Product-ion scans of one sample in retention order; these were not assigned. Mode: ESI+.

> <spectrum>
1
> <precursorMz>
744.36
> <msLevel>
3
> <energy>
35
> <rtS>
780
M/Z       Relative
726.458   1000
727.543   503
616.379   236
580.107   182
725.751   167
598.607   159
709.346   103
708.404   93
710.330   89
360.264   67
488.297   65
581.255   63
608.411   59
599.388   54
435.107   52
452.199   49
597.371   48
239.719   37

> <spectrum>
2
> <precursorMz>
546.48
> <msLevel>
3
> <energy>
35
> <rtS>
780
M/Z       Relative
528.409   1000
417.317   992
433.343   560
415.367   319
529.449   251
288.305   251
304.226   94
511.305   67
271.315   58
380.228   54
397.362   40
493.441   34
228.230   33
537.818   24
398.259   24
399.479   22

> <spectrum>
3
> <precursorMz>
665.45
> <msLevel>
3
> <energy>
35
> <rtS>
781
M/Z       Relative
528.424   1000
647.501   183
648.527   135
415.379   71
468.371   42
397.317   40
425.405   29
621.598   25
510.446   24

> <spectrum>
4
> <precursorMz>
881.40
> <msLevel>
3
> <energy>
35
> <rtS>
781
M/Z       Relative
748.329   1000
766.520   584
720.505   554
863.385   430
864.519   349
837.386   150
704.487   129
591.240   115
765.742   77
730.271   73
619.383   69
642.447   52
703.438   45
575.347   45
791.445   41
625.410   35
637.303   33
819.343   29

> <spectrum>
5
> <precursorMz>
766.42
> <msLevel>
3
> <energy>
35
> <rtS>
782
M/Z       Relative
738.365   1000
748.390   706
637.498   620
619.506   385
749.470   292
721.566   218
704.475   199
722.340   135
593.592   133
490.370   93
610.287   70
714.521   68
655.590   67
592.281   56
730.512   55
383.547   49
491.412   36
601.298   33

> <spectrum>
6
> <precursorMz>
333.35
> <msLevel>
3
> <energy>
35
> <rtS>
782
M/Z       Relative
310.280   1000
324.443   579
156.063   487
213.235   199
303.614   160
109.973   150
312.346   42
307.267   36
304.418   34
302.378   33
315.741   33
195.096   31
325.339   29
301.256   28
241.152   23
138.010   22
270.105   21

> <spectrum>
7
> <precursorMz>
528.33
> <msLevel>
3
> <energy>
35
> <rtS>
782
M/Z       Relative
415.124   1000
500.641   679
380.447   234
372.547   215
399.482   200
398.315   143
511.302   131
465.595   104
468.637   103
246.959   75
242.375   53

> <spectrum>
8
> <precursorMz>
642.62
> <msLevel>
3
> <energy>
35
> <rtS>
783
M/Z       Relative
633.650   1000
574.122   266
624.925   103
373.231   81
569.304   54
374.274   24
486.356   21
634.659   21

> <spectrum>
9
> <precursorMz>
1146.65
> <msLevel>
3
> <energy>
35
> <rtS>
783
M/Z       Relative
774.532   1000
999.594   328
808.609   186
936.456   139
1129.605  137
484.373   107
653.680   100
730.271   100
530.754   97
398.649   96
436.401   86
1128.366  83
773.549   82
694.606   72
937.115   72
618.680   69
375.589   64
569.609   60

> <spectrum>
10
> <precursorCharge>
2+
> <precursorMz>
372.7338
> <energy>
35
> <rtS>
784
M/Z       Relative
364.131   1000
517.397   679
316.389   611
631.400   419
355.211   263
597.516   210
642.423   159
364.854   132
355.984   123
518.515   115
228.109   113
389.347   105
579.467   105
632.450   98
147.996   95
484.476   77
307.711   76
614.503   73

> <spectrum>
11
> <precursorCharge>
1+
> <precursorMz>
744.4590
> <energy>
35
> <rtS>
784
M/Z       Relative
597.523   1000
579.451   410
484.424   255
727.474   252
389.256   207
726.488   176
517.552   166
356.240   97
467.492   91
580.458   75
466.436   74
616.624   52
338.310   49
339.285   47
709.579   31
449.279   29
569.531   28
370.256   27

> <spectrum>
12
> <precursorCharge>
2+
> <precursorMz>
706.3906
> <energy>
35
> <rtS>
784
M/Z       Relative
642.610   1000
1146.636  491
633.469   355
1147.691  290
1039.724  272
373.254   203
1040.675  182
574.150   145
687.446   140
231.188   120
808.433   109
688.578   102
697.826   94
689.491   91
936.645   62
657.126   60
671.559   54
774.402   49

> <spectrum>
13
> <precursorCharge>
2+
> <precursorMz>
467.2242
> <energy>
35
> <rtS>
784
M/Z       Relative
380.412   1000
458.428   765
622.419   147
312.071   96
284.121   53
371.341   49
623.438   36
769.248   34
650.348   31
371.969   26

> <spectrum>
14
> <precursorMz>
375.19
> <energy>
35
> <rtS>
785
M/Z       Relative
146.962   1000
357.230   586
130.036   153
229.089   134
276.135   125
277.183   100
358.196   77
240.143   77
258.106   62
367.185   59
352.851   41
241.933   38
356.150   32
270.255   26
334.277   25
341.257   23
333.256   21

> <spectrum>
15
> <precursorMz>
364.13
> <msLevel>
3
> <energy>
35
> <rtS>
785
M/Z       Relative
355.223   1000
355.839   198
299.496   192
148.007   161
346.953   154
290.288   130
332.576   128
307.587   123
313.030   98
316.681   97
321.300   91
276.778   85
291.265   75
338.511   63
261.251   43
337.165   42
346.132   33
319.495   30

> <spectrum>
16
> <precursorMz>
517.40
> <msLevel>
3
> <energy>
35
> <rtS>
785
M/Z       Relative
389.316   1000
370.136   363
257.163   281
352.278   227
371.410   159
499.773   109
325.183   74
436.345   69
334.298   61
240.054   56
239.319   49
500.652   41
260.190   36
195.185   35
224.296   31
221.980   21
241.997   21

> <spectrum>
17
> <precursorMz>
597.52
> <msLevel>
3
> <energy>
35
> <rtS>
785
M/Z       Relative
579.551   1000
469.509   99
580.442   81
562.627   79
484.378   72
561.646   66
370.448   51
338.336   37
449.184   30
339.135   28
466.519   24
356.082   23
224.073   20

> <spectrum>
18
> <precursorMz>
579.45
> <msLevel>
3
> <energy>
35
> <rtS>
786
M/Z       Relative
561.537   1000
562.504   750
335.245   562
224.165   407
466.539   274
338.223   201
355.535   150
356.392   133
544.107   116
337.437   112
544.727   90
334.347   81
449.301   81
448.480   65
339.638   63
227.019   57
476.392   51
226.262   43

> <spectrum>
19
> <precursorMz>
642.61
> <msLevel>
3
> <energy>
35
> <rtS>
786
M/Z       Relative
633.658   1000
573.902   189
373.305   117
559.926   72
574.608   65
235.132   60
568.855   48
625.492   48
500.489   43
624.683   38
634.655   35
578.000   33
491.939   27
530.461   23
560.535   23
330.075   22
442.596   22

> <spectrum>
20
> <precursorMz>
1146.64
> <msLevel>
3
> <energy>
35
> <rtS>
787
M/Z       Relative
774.484   1000
808.531   733
1129.723  289
1128.690  273
999.534   263
756.709   214
458.459   205
615.268   196
564.710   174
936.818   153
355.378   148
533.394   131
523.953   127
436.450   127
434.445   121
491.489   118
677.295   100
585.960   98

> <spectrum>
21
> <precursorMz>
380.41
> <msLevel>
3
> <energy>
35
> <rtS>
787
M/Z       Relative
371.404   1000
311.776   271
312.380   58
284.220   54
362.730   48
235.168   44
129.992   27
110.008   24
316.339   21
298.497   21

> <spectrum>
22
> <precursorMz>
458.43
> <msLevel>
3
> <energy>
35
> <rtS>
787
M/Z       Relative
449.740   1000
294.191   829
394.325   473
284.265   326
426.846   220
440.826   215
412.401   145
210.855   117
450.604   115
311.800   112
330.227   105
374.537   99
382.558   97
266.473   96
339.241   94
385.885   89
267.337   60
155.974   53

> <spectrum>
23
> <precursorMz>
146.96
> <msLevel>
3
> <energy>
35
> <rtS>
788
M/Z       Relative
130.003   1000

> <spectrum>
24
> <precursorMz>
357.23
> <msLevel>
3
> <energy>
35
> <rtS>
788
M/Z       Relative
258.162   1000
339.168   839
240.161   418
340.283   343
335.872   216
343.298   169
228.000   112
244.210   104
283.919   101
228.940   88
349.206   64
298.743   64
222.356   60
201.138   52
329.091   50
139.371   45
312.301   44
199.043   42

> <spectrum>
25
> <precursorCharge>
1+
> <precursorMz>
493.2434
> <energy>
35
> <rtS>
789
M/Z       Relative
476.380   1000
475.330   974
347.145   892
216.017   390
365.125   322
243.107   204
458.289   194
348.189   142
344.292   109
226.181   84
187.964   70
457.226   69
326.178   59
327.244   52
209.164   50
308.343   49
171.046   47
362.316   42

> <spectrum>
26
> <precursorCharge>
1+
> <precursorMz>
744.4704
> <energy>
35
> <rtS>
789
M/Z       Relative
616.482   1000
599.459   270
727.629   244
726.546   215
598.621   74
597.547   61
484.431   55
700.596   35
709.555   32
371.316   32
579.492   26

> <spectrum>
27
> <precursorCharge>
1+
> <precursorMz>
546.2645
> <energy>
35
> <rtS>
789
M/Z       Relative
528.240   1000
267.201   687
391.178   513
284.094   438
500.314   407
529.333   341
249.111   275
447.335   262
262.983   250
248.038   244
266.162   213
156.093   147
511.356   131
235.132   121
220.095   105
221.128   100
457.187   85
501.280   68

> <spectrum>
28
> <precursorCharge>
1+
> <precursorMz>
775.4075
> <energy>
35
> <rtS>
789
M/Z       Relative
757.438   1000
638.430   946
620.372   619
758.512   455
603.476   403
647.486   383
602.455   238
585.321   234
739.505   170
440.283   165
546.397   139
447.251   135
567.363   126
492.291   95
422.344   90
576.347   87
541.375   81
267.150   71

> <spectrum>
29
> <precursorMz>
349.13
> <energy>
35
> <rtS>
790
M/Z       Relative
175.051   1000
342.292   46
157.086   39
316.913   36
333.053   34
336.412   25
158.157   24

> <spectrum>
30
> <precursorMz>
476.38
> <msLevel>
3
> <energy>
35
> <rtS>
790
M/Z       Relative
458.228   1000
345.288   688
432.322   233
410.478   187
459.340   135
392.190   100
327.071   93
441.309   84
382.284   82
226.051   62
348.197   60
414.330   57
365.266   56
347.351   32
440.393   31
423.347   31
216.148   26
366.212   26

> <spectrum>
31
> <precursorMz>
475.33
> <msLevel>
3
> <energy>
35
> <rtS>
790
M/Z       Relative
347.142   1000
458.308   506
457.339   332
345.309   249
243.200   202
431.258   146
440.339   97
410.329   76
459.230   65
225.213   63
414.242   61
308.213   61
209.030   57
302.095   56
282.228   47
330.175   45
208.119   39
432.246   36

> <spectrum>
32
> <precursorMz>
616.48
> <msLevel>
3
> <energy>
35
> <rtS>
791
M/Z       Relative
599.443   1000
484.469   120
371.368   58
572.461   23
456.357   20

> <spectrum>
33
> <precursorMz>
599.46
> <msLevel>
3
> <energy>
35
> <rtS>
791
M/Z       Relative
527.515   1000
582.386   415
501.445   302
581.498   289
486.309   264
371.375   260
571.459   246
555.541   224
368.420   201
554.573   177
538.584   165
540.434   149
564.471   142
484.524   137
483.702   122
557.543   120
456.395   119
385.150   79

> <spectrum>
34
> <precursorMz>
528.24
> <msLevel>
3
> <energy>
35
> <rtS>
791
M/Z       Relative
500.247   1000
373.361   457
484.483   453
510.323   369
457.176   262
511.303   234
391.151   139
483.329   118
355.326   50
348.216   43
237.202   43
340.490   39
393.454   38
209.168   33
439.476   33
429.332   32
493.316   32
220.086   31

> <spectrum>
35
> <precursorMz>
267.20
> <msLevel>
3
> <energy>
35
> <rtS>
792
M/Z       Relative
249.169   1000

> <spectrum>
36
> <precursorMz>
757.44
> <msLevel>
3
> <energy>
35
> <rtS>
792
M/Z       Relative
739.418   1000
620.503   480
546.391   467
740.426   390
602.409   312
713.526   261
629.426   230
722.419   225
611.363   206
721.491   181
657.265   97
567.087   80
621.586   75
695.568   74
585.463   65
558.389   63
528.260   59
412.292   57

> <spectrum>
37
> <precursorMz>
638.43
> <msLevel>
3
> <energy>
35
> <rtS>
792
M/Z       Relative
492.388   1000
474.238   872
310.229   773
621.403   340
620.427   305
448.299   292
293.549   219
510.174   202
346.346   133
577.477   111
430.287   107
522.330   105
429.583   90
312.069   87
409.099   85
230.326   85
235.162   81
393.441   70

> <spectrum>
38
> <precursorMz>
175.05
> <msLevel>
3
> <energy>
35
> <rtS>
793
M/Z       Relative
158.052   1000
156.978   830
116.009   304
130.038   203
59.925    177
139.750   46
112.068   37
113.979   32
69.905    23

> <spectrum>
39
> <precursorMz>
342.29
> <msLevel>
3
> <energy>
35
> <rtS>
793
M/Z       Relative
320.383   1000
327.259   780
333.890   239
207.212   159
132.860   52
129.242   51
264.995   38
205.109   34

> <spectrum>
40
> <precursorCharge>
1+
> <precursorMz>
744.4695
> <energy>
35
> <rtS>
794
M/Z       Relative
616.468   1000
599.470   280
727.565   239
726.572   229
598.659   61
484.449   38
371.269   36
700.579   27
709.518   26

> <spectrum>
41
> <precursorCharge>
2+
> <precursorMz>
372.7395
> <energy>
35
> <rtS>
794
M/Z       Relative
364.111   1000
598.502   541
355.058   343
616.477   323
599.462   312
631.480   265
530.425   164
364.865   157
316.390   156
614.500   153
513.407   105
484.373   102
596.538   101
350.801   89
632.559   87
355.911   84
613.569   79
615.588   78

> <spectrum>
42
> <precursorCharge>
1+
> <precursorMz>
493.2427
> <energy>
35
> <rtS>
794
M/Z       Relative
476.349   1000
475.318   927
347.169   779
216.021   417
365.181   297
243.148   214
344.259   141
458.355   134
226.159   133
348.176   119
457.391   108
327.173   102
330.040   82
188.003   72
440.405   59
362.182   52
326.116   50
209.030   48

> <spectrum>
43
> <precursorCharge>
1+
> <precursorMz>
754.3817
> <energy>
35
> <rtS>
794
M/Z       Relative
617.461   1000
554.490   948
599.396   170
486.314   162
737.551   151
417.417   145
736.435   118
425.389   83
719.482   56
536.482   53
582.442   44
694.394   43
399.399   34
720.567   30
571.333   29
269.193   29
504.436   27
600.415   26

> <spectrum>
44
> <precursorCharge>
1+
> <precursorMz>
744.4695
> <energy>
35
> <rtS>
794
M/Z       Relative
616.485   1000
617.477   418
727.578   315
599.518   275
726.561   187
600.477   125
728.541   120
598.675   56
484.359   37
371.323   28
700.513   26

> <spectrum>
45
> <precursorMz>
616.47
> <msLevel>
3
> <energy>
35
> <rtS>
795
M/Z       Relative
599.438   1000
484.320   96
371.361   58
502.574   21

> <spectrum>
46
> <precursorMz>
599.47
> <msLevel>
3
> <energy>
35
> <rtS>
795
M/Z       Relative
527.437   1000
582.359   519
501.428   429
555.545   398
486.314   393
371.223   367
581.368   275
368.206   226
484.454   200
538.354   167
469.303   145
564.702   144
467.326   143
554.460   137
520.249   130
539.474   126
511.584   112
439.338   110

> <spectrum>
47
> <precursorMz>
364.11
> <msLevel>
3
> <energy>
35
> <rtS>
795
M/Z       Relative
355.374   1000
346.612   197
333.280   152
308.342   64
342.705   60
356.453   55
324.414   49
129.082   49
299.420   37
215.417   37
347.451   35
289.214   31
307.457   30
313.013   28
187.183   25
226.184   24
321.738   23
360.780   22

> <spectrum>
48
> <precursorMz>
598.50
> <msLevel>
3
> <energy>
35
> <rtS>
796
M/Z       Relative
570.613   1000
371.313   875
484.343   819
580.474   460
581.423   458
554.491   396
367.188   291
536.853   218
564.612   211
563.447   211
456.468   200
354.279   175
467.315   174
556.477   172
527.460   170
368.376   167
335.222   150
555.479   149

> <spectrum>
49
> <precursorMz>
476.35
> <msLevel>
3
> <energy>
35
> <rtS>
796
M/Z       Relative
458.281   1000
345.322   913
432.322   261
410.168   192
327.283   167
459.341   146
440.165   145
225.984   126
441.340   99
414.372   96
365.209   94
347.153   91
382.322   80
366.364   79
392.400   67
251.116   58
364.423   39
310.070   35

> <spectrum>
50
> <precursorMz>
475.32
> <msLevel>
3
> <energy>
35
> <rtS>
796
M/Z       Relative
347.285   1000
458.334   533
457.253   248
345.249   226
243.138   197
410.409   115
308.194   105
440.153   103
282.221   96
414.307   85
431.290   71
226.062   62
330.087   57
302.245   57
327.332   52
209.336   45
225.256   42
208.201   41

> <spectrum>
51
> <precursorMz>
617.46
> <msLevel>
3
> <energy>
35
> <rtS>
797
M/Z       Relative
417.418   1000
504.371   513
600.492   114
486.337   102
288.329   97
304.333   65
599.474   50
582.476   40
268.891   39
251.122   27
487.356   26
468.636   25
469.354   22
286.108   22

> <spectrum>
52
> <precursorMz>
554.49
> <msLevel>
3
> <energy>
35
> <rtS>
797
M/Z       Relative
417.397   1000
536.385   365
425.317   146
399.333   135
286.310   78
537.432   70
269.187   63
288.213   42
519.241   42

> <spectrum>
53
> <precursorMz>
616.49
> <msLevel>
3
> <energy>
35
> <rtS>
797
M/Z       Relative
599.437   1000
484.314   106
600.476   83
371.301   63
502.520   23

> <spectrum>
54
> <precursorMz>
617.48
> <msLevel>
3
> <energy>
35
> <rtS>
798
M/Z       Relative
600.452   1000
599.464   110
485.464   99
372.300   57
484.444   29
503.377   21
371.304   20

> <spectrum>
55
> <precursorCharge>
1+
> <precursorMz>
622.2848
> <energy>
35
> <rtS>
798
M/Z       Relative
605.328   1000
604.378   689
475.310   352
494.267   230
457.330   222
476.269   180
458.303   157
279.163   136
347.188   133
243.189   104
440.287   101
374.187   98
587.437   95
216.019   85
329.162   73
410.362   71
414.358   65
493.271   62

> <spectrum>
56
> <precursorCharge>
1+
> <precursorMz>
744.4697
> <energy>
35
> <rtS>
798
M/Z       Relative
616.463   1000
599.491   344
727.566   260
726.579   251
598.435   67
484.279   52
700.602   41
371.424   40
709.598   32
572.401   30

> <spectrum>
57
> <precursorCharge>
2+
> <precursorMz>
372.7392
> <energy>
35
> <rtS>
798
M/Z       Relative
364.136   1000
598.495   646
355.067   311
599.560   307
616.495   280
631.499   256
530.431   208
614.579   163
316.533   145
484.397   123
617.649   120
364.898   114
513.487   102
596.408   100
615.792   99
613.468   98
129.119   84
350.866   78

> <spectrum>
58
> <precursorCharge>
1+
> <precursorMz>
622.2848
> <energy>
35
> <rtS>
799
M/Z       Relative
605.373   1000
604.346   609
475.304   296
606.355   283
476.315   266
494.269   213
457.353   197
458.289   165
279.129   128
347.161   120
587.343   109
243.234   101
440.340   94
216.091   70
329.156   63
414.304   57
410.384   55
586.487   53

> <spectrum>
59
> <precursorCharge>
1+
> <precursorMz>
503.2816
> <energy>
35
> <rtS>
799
M/Z       Relative
486.387   1000
388.392   827
275.261   518
357.229   278
485.507   246
339.216   195
242.194   77
371.391   71
468.411   69
258.211   69
240.241   28
257.209   22
241.158   20
229.122   20

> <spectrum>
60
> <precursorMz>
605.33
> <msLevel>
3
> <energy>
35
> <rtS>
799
M/Z       Relative
587.345   1000
410.430   826
476.416   320
458.368   291
440.295   254
392.320   216
382.327   205
475.561   169
414.280   168
561.422   138
586.229   137
366.183   130
569.406   110
543.384   108
560.473   89
365.280   84
504.272   71
457.609   64

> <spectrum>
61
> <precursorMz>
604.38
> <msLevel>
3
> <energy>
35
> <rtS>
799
M/Z       Relative
476.315   1000
587.365   997
410.268   786
458.234   355
586.425   337
392.275   271
308.412   229
440.283   221
243.171   210
382.270   182
329.174   180
475.251   175
569.345   170
365.562   143
366.225   98
457.321   92
282.158   85
543.529   66

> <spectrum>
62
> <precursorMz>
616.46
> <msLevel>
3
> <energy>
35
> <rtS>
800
M/Z       Relative
599.409   1000
484.320   93
371.369   75
502.565   25
456.470   23

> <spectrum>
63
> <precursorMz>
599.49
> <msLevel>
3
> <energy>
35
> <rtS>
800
M/Z       Relative
527.442   1000
582.437   365
501.434   248
486.353   197
581.396   195
564.410   193
371.354   156
555.555   156
468.039   135
571.545   130
540.007   101
484.398   96
469.282   88
466.956   83
554.359   73
354.262   66
483.432   62
509.365   53

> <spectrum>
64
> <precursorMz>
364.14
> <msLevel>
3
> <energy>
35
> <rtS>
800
M/Z       Relative
355.273   1000
346.305   142
321.103   104
186.917   75
321.739   59
307.232   52
342.392   51
333.669   46
215.144   44
129.183   36
357.968   35
337.779   35
325.388   30
299.705   26
319.285   25

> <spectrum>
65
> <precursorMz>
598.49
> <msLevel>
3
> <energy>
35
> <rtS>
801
M/Z       Relative
554.509   1000
484.434   988
570.461   933
371.361   766
581.442   672
367.423   515
580.356   300
456.405   299
527.513   284
555.429   278
571.509   201
354.298   199
539.425   185
564.473   184
355.212   157
519.538   148
486.668   137
582.400   131

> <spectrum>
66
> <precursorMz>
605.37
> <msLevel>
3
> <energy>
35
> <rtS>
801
M/Z       Relative
587.334   1000
410.266   826
392.328   258
588.280   257
458.335   250
476.422   208
440.225   196
414.312   158
382.503   158
569.457   117
477.402   115
561.541   101
475.336   88
411.312   71
441.233   70
365.371   67
543.495   67
366.373   66

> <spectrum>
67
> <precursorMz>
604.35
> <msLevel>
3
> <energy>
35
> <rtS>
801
M/Z       Relative
587.345   1000
476.330   661
410.411   501
586.359   439
569.361   239
243.227   235
392.277   194
457.269   187
440.243   168
458.169   155
308.247   150
282.246   148
329.056   147
475.527   125
309.322   116
561.477   114
439.285   100
301.083   89

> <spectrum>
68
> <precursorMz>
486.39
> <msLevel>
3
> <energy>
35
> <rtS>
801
M/Z       Relative
388.337   1000
414.350   651
469.375   252
442.331   216
371.336   216
468.422   203
241.198   108
340.118   70
258.329   62
357.396   54
425.465   51
229.387   46
370.259   39
242.199   38
286.459   36
451.697   35
223.186   34
432.474   34

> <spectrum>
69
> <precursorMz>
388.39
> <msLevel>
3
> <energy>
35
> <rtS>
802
M/Z       Relative
242.138   1000
129.015   234
370.441   110
275.271   78
197.090   76
371.377   68
147.034   51
353.339   49

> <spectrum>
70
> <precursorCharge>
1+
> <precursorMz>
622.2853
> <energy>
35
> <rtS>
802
M/Z       Relative
605.337   1000
604.388   710
475.254   293
476.257   187
494.268   187
457.304   179
458.289   175
587.307   133
347.077   129
243.174   116
279.149   110
440.225   102
410.357   78
414.333   76
216.015   74
374.350   72
329.064   71
344.312   57

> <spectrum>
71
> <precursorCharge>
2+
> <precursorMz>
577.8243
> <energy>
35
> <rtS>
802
M/Z       Relative
569.068   1000
509.588   251
911.577   132
893.613   106
244.220   87
920.540   74
912.691   44
560.461   44
894.698   43
505.072   29
921.558   28
235.194   27
807.470   24
1017.622  21

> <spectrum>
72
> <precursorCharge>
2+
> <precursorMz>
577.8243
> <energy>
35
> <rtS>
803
M/Z       Relative
568.931   1000
569.612   632
509.378   242
510.060   179
911.582   163
893.598   162
920.634   120
244.169   115
912.674   105
560.623   86
894.626   82
921.694   44
504.953   40
235.163   39
679.443   38
774.532   34
807.541   33
458.341   31

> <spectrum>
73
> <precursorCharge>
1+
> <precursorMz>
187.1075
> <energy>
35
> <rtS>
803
M/Z       Relative
115.908   1000

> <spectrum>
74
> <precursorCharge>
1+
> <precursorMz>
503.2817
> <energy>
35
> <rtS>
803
M/Z       Relative
388.371   1000
486.439   585
275.219   573
485.455   417
357.124   363
339.237   238
493.506   156
484.410   146
242.148   118
468.318   108
494.469   107
450.137   105
441.102   72
467.275   72
459.254   66
371.130   59
428.335   53
451.012   39

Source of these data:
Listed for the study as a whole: food metagenome, blank sample
Instrument: LTQ-FT (Thermo Fisher Scientific)
Run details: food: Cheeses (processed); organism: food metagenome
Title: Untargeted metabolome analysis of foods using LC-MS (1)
